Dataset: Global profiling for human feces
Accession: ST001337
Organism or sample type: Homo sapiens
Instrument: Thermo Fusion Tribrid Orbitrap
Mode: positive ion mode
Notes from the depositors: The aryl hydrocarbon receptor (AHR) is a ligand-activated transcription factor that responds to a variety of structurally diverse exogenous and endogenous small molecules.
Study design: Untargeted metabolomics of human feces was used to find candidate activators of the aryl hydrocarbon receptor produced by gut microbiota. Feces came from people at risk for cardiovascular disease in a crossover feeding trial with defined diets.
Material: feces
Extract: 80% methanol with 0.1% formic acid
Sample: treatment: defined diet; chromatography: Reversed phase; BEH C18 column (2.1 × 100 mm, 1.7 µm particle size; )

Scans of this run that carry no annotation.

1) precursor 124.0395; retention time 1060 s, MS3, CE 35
78.034 33
80.050 50
83.060 17
95.114 10
96.045 14
118.359 12
124.040 100

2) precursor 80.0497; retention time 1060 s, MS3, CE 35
53.039 18
80.050 100

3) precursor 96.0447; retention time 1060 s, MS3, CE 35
61.614 7
65.047 7
68.050 9
73.605 8
78.034 17
96.045 100

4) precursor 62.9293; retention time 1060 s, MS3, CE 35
53.943 22
59.502 25
62.929 100

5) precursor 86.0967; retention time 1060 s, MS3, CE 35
79.630 68
86.096 100

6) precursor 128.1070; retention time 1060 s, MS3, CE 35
54.880 92
62.350 100
62.807 97
75.213 96
87.623 94
102.157 92
118.722 95
125.756 93
125.929 96
126.217 98

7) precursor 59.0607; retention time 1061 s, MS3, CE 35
51.101 100

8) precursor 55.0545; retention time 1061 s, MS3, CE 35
51.849 92
52.455 100

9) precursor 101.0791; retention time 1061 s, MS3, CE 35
52.931 79
53.437 100
59.369 78
61.304 86
64.403 79
67.506 81
68.261 88
83.229 80
86.004 88
96.115 79

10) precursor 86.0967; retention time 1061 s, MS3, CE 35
51.894 97
54.351 94
56.478 95
63.390 100
72.051 94
74.926 91
75.871 98
78.095 92
78.310 98
80.305 92

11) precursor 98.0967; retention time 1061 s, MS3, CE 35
70.065 74
81.977 44
98.097 100

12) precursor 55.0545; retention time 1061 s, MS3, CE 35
50.031 95
50.772 100

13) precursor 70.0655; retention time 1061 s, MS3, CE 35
54.540 100

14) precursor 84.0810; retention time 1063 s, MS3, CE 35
55.055 9
56.050 57
73.795 4
82.066 5
84.081 100

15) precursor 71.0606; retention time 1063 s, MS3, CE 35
55.495 40
56.037 71
58.482 35
58.628 36
59.857 37
71.061 100

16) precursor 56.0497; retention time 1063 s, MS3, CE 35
50.103 87
50.672 100
53.104 93

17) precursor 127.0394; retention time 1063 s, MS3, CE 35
89.974 30
105.785 24
112.666 25
127.039 100

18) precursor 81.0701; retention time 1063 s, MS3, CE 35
50.248 73
50.546 100
51.171 71
52.465 67
57.888 86
58.060 67
63.633 71
74.534 66
75.345 82
76.182 67

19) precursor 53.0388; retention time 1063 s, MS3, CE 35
50.609 100

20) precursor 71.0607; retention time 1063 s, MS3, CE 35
55.029 46
56.037 49
71.061 100

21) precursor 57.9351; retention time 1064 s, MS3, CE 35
51.484 62
57.935 100

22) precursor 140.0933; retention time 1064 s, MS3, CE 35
52.797 100
71.061 94
115.626 98

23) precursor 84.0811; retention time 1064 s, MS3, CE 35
55.055 7
56.050 66
67.055 5
84.081 100

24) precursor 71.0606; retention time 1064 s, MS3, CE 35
56.037 45
71.061 100

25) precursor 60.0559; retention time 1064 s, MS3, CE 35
52.186 100
52.429 98
53.936 86
53.943 89
54.082 86
54.973 91
57.507 90

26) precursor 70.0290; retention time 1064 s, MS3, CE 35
50.967 75
52.377 76
54.577 100
57.095 80
58.405 78
59.529 83
59.922 75
61.456 77
62.378 77
67.054 89

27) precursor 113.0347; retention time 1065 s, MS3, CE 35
50.598 94
61.263 100

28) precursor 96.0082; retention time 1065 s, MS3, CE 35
51.777 100
53.665 98

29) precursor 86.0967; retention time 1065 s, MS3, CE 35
54.362 77
56.717 74
63.171 93
65.259 71
71.644 86
76.220 81
77.704 100
81.153 79
83.229 74
84.502 73

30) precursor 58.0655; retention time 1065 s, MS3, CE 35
51.285 80
54.661 93
54.818 100

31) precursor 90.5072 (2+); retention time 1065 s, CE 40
56.965 20
57.935 100
72.081 79
96.778 14
97.010 27
115.965 72
116.972 39
133.975 26
139.988 15
178.282 26

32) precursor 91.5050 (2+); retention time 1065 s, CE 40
59.931 100
62.327 36
78.462 42
86.308 31
117.960 82
155.915 37
171.449 35
178.274 87

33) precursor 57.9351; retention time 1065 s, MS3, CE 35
53.173 81
53.179 86
55.332 100

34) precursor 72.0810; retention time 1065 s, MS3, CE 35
56.789 94
64.295 92
66.194 100

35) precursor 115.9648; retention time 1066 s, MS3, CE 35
61.746 67
74.938 100

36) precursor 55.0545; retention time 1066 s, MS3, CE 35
50.047 88
50.338 88
50.629 87
50.740 100
51.786 97

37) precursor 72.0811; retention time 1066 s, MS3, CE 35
52.705 23
55.055 26
57.058 23
72.081 100

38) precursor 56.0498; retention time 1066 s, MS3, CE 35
56.050 100

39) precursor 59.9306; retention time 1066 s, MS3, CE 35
50.884 88
51.143 100
51.976 63
52.306 77
52.569 84
53.009 69
53.746 69
54.945 82
55.104 81
56.885 75

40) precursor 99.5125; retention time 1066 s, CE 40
55.055 100

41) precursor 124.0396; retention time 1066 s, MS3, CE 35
78.034 22
80.050 56
96.044 13
124.040 100

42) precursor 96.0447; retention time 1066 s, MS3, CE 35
54.653 11
68.050 9
78.034 21
93.207 10
96.045 100

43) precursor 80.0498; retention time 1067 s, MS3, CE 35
53.039 20
80.050 100

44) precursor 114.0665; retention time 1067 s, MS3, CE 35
66.931 100
70.427 96
94.997 97

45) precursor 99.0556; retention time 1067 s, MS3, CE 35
53.762 100
54.203 84
58.509 81
59.314 91
60.400 76
61.945 78
62.976 79
71.073 83
86.836 86
92.603 78

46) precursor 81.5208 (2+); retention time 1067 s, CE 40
53.039 9
56.965 100
58.505 39
67.510 21
70.013 7
79.054 8
111.434 5
126.833 7
148.183 8

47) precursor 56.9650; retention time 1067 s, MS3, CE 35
55.488 37
56.965 100

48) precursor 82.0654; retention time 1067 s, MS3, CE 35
51.958 69
52.855 70
54.541 75
55.137 100
55.329 72
56.414 75
61.484 79
67.642 69
75.482 79
80.255 69

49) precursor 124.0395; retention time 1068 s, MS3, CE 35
73.643 11
76.822 10
78.034 24
80.049 62
124.040 100

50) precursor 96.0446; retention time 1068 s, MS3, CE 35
53.280 8
57.866 8
78.034 23
90.149 8
96.045 100

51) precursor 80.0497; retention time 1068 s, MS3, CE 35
53.039 19
54.311 5
80.050 100

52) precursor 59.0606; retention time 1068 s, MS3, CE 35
51.388 94
51.751 87
53.665 89
53.716 99
54.656 86
55.467 99
56.055 89
56.651 83
56.676 100

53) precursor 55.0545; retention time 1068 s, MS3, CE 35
50.495 91
52.082 100

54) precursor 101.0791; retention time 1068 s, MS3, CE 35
52.569 89
54.458 88
59.525 86
73.315 100
76.436 96
77.397 87
78.724 87
84.206 88
89.121 100
98.399 93

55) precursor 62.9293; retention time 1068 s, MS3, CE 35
52.308 44
55.312 44
62.930 100

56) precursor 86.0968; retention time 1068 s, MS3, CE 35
54.937 34
55.788 38
57.015 40
58.115 43
64.475 32
75.212 34
75.341 34
76.013 37
79.723 38
86.097 100

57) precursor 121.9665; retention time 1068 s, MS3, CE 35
62.930 100
67.030 70

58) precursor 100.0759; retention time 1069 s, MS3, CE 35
56.050 46
74.257 20
100.076 100

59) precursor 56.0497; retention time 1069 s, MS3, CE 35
50.736 63
51.342 64
56.049 100

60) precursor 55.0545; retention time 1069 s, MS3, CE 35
50.533 84
51.251 92
51.559 91
52.770 92
53.472 100

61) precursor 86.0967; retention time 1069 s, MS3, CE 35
51.045 92
51.181 100
55.211 90
56.109 85
57.523 96
63.157 87
63.764 87
63.955 87
74.838 91
75.162 100

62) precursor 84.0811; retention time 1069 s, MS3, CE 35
51.281 90
55.343 87
56.314 93
56.358 100
59.587 88
61.298 89
62.709 88
68.365 90
76.530 92
81.652 100

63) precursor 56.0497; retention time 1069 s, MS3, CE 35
51.595 87
52.314 88
53.226 100
53.779 94

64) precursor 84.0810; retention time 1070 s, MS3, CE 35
55.055 9
56.050 60
57.348 5
67.055 6
82.065 8
84.081 100

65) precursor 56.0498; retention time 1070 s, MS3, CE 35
51.418 70
51.564 74
52.376 100

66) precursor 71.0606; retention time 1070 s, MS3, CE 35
53.688 35
56.037 58
61.524 39
71.061 100

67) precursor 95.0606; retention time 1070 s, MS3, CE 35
54.034 16
55.720 11
57.164 12
68.050 17
74.708 11
95.061 100

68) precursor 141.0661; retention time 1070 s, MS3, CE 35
50.321 59
96.068 100
127.933 82

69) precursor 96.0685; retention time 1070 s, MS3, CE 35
54.034 86
68.050 100

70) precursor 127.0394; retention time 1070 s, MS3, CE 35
79.432 26
127.040 100

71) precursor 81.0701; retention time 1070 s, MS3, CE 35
54.911 84
56.384 100
57.045 84
57.763 91
65.896 84
65.962 89
66.798 88
71.103 94
71.799 98
76.996 87

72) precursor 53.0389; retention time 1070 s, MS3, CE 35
50.488 97
50.539 100

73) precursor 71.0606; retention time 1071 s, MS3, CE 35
56.037 45
71.061 100

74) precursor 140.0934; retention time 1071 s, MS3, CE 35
70.256 69
71.061 99
96.619 76
131.500 100
140.094 92

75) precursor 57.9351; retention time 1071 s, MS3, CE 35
50.436 58
50.690 59
52.049 67
53.221 61
53.650 70
54.068 56
55.447 51
55.868 67
56.293 60
57.935 100

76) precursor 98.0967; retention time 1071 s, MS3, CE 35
52.442 38
54.574 41
58.294 44
70.065 48
98.097 100

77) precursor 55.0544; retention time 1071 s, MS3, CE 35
50.139 92
51.953 81
52.053 100
52.202 91

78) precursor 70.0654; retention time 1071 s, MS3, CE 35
52.892 88
53.528 80
54.587 78
54.701 78
57.149 84
60.121 78
60.986 100
61.678 77
65.256 80
66.130 80

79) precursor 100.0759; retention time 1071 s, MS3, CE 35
56.050 25
65.707 17
100.076 100

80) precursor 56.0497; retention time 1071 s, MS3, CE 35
54.943 46
56.050 100

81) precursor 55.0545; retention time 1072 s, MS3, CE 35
50.181 92
50.635 95
50.683 100
52.802 93

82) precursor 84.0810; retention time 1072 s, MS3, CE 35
52.538 4
55.055 6
56.050 65
62.112 5
72.170 5
84.081 100

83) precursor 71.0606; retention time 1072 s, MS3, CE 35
55.029 57
56.037 69
56.454 42
71.060 100

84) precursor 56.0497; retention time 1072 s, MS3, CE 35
50.525 86
52.936 100
52.941 80
53.056 76
53.545 83

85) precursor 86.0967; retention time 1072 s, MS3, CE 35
57.272 100
73.770 85

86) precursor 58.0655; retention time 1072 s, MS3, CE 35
52.975 97
55.200 100

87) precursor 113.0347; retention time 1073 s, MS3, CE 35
63.240 100
64.383 89
65.945 74
79.232 80
83.417 73
83.611 74
84.547 76
86.768 73
87.313 88
95.810 78

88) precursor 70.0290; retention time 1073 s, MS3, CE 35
65.198 100

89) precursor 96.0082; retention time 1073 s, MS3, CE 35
52.400 82
53.266 100
58.078 81
59.241 84
69.574 77
70.320 92
70.408 86
70.908 82
76.187 88
83.097 95

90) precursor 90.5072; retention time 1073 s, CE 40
56.965 17
57.935 100
72.081 49

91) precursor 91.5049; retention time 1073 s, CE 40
57.935 22
59.930 100
89.003 26

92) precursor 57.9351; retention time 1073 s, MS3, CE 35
50.836 62
51.344 77
53.890 80
54.987 100

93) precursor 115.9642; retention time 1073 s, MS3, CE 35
73.452 85
98.241 100

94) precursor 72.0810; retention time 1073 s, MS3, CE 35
50.659 85
50.833 90
53.309 79
54.037 88
60.508 87
62.441 96
64.901 98
67.312 76
68.349 94
69.113 100

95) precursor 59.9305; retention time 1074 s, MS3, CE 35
51.983 100
52.408 95

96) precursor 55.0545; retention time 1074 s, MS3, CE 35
52.464 100

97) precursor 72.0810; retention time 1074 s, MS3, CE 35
55.054 50
56.050 32
57.058 50
72.081 100

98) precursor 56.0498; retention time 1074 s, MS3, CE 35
50.801 61
53.665 55
56.050 100

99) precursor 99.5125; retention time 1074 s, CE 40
52.911 100
57.045 97
79.962 94

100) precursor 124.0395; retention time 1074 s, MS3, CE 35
52.622 11
78.034 36
80.049 53
82.005 10
87.373 10
93.620 11
94.427 9
96.044 15
124.039 100

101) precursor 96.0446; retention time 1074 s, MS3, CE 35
68.050 9
78.034 20
96.044 100

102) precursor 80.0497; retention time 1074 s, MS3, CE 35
53.039 19
70.620 5
80.050 100

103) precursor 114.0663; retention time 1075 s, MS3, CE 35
61.408 100
85.074 95

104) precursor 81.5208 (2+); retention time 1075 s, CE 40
53.039 14
56.965 100
58.505 43
67.510 31
68.066 5
70.013 5
79.054 9
90.737 5
98.732 5
148.176 9

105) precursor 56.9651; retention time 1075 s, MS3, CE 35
50.389 56
56.965 100

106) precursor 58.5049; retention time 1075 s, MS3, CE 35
52.315 79
54.359 83
55.542 69
55.993 100
56.833 83

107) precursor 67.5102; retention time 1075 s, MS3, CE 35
51.099 81
51.238 67
52.039 82
52.686 87
57.156 100
60.245 65

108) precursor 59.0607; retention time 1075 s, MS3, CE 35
52.128 87
53.356 72
54.288 78
54.827 87
56.018 82
57.211 100

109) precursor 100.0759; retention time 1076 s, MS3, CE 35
56.050 37
72.031 16
100.075 100

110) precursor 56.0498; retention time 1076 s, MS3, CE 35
51.570 85
53.744 100

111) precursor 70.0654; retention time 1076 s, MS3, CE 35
59.078 9
70.065 100

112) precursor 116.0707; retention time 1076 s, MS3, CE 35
81.574 100

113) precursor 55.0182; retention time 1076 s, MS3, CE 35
51.381 91
51.659 100
52.662 97

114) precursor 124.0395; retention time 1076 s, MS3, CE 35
51.406 10
61.833 10
65.338 11
78.034 25
78.890 10
80.050 54
103.010 11
124.039 100

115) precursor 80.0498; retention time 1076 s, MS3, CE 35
53.039 17
75.161 4
80.050 100

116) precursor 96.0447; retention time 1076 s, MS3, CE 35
68.050 12
70.437 9
77.572 8
78.034 14
87.860 8
90.243 9
96.044 100

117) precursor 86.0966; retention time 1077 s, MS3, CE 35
51.636 75
52.735 70
52.752 100
55.578 91
56.512 71
61.958 81
67.560 91
70.004 75
71.737 81
80.811 83

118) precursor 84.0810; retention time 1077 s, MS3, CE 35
51.172 90
57.458 93
58.095 97
59.196 100
64.060 93
64.947 86
74.757 91
78.353 96
79.596 95
84.082 90
